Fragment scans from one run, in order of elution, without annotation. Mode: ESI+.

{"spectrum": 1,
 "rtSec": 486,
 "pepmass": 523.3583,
 "mass_to_charge": [125.061,184.056,184.885,189.112,211.091,267.122,313.272,521.331,521.384,523.359],
 "y": [2,3,2,2,14,4,7,6,22,100]}

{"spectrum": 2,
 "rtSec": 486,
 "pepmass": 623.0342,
 "mass_to_charge": [331.954,393.965,415.973,455.984,475.991,477.987,540.006,558.018,621.455,623.030],
 "y": [13,20,13,19,25,53,96,37,29,100]}

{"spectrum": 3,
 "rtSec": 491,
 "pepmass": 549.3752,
 "mass_to_charge": [189.016,209.117,211.093,225.109,267.117,339.263,339.292,347.222,547.393,549.371],
 "y": [2,9,14,4,5,4,7,3,20,100]}

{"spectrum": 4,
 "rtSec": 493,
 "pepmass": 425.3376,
 "mass_to_charge": [95.093,137.138,205.122,215.138,264.272,275.269,334.280,423.252,423.312,425.339],
 "y": [5,4,4,5,5,4,5,6,20,100]}

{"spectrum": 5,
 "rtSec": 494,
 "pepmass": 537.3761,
 "mass_to_charge": [148.004,200.946,225.110,226.117,257.245,281.139,313.268,535.240,535.376,537.373],
 "y": [2,2,20,3,2,5,8,1,5,100]}

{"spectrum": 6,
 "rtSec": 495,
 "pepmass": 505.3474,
 "mass_to_charge": [184.893,197.079,211.056,211.093,212.096,213.099,225.116,467.346,503.329,503.374],
 "y": [10,46,9,100,5,5,5,5,6,8]}

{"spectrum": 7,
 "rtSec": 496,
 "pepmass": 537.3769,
 "mass_to_charge": [148.006,184.075,200.924,200.950,225.110,271.255,281.135,495.267,535.367,537.372],
 "y": [8,6,8,20,34,6,7,7,20,100]}

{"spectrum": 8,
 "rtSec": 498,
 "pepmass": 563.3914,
 "mass_to_charge": [158.964,225.047,225.110,226.114,226.959,281.136,339.280,561.307,561.397,563.390],
 "y": [3,2,22,3,2,7,7,2,3,100]}

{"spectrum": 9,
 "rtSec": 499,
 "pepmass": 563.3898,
 "mass_to_charge": [225.111,226.117,226.957,281.132,339.295,560.256,561.236,561.367,561.415,563.392],
 "y": [22,3,2,10,4,4,4,3,4,100]}

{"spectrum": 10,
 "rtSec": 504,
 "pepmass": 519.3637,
 "mass_to_charge": [185.132,211.095,212.094,225.110,226.114,227.121,239.118,317.246,517.363,519.359],
 "y": [2,34,3,100,11,2,2,3,4,20]}

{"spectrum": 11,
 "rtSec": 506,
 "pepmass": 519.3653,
 "mass_to_charge": [148.012,195.097,211.091,212.072,225.050,225.110,226.113,317.231,517.364,519.365],
 "y": [4,5,41,4,5,100,18,4,9,22]}

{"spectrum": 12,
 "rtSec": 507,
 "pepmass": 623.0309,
 "mass_to_charge": [393.971,395.965,455.993,475.998,477.986,540.009,558.018,621.411,621.459,623.035],
 "y": [29,14,30,21,38,100,38,23,20,99]}

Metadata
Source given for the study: animalia
Mass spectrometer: maXis
Preparation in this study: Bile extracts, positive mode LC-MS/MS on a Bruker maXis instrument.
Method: positive mode LC-MS/MS, maXis
Material: bile
Project: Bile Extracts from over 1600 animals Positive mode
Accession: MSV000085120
